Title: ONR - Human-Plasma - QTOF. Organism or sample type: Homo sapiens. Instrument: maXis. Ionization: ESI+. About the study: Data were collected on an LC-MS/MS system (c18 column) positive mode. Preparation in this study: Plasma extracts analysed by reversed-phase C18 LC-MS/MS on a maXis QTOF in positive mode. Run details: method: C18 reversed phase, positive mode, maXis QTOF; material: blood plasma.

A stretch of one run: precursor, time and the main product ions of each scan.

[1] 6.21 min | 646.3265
451.2820 17
469.2928 100
470.2953 28
471.3000 5
511.3070 5
646.3284 13

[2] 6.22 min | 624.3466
255.2105 10
477.9890 4
540.0056 12
558.0162 4
622.0284 100

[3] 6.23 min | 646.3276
451.2823 17
452.2841 5
469.2929 100
470.2956 32
471.2974 8
511.3032 5
644.0118 5
646.3262 10

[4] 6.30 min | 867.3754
437.1935 12
453.1676 100
454.1705 26
455.1704 8

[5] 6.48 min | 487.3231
80.9498 4
311.1255 11
445.2785 8
487.3239 100

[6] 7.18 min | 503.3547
123.0783 1
443.2113 1
444.2171 1
467.2998 4
469.3229 1
485.2035 1
497.1452 1
503.3557 100

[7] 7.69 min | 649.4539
343.2197 2
649.4498 100

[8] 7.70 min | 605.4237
605.3456 2
605.4230 100

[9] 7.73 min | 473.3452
140.0371 14
402.2726 2
473.3451 100

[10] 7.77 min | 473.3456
95.0864 3
109.1006 4
119.0887 3
121.1002 4
140.0370 15
144.0913 3
162.1404 3
197.0782 3
337.2012 3
413.1849 3
436.2453 3
471.2264 3
473.3442 100

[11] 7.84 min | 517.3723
119.0853 4
135.0836 4
145.0988 4
151.1120 4
343.2220 12
369.2761 10
515.3527 5
517.3715 100

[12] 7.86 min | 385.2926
109.0648 3
135.0436 3
137.0627 3
153.0538 3
181.0508 10
297.2805 7
324.3225 9
373.2243 3
385.2932 100
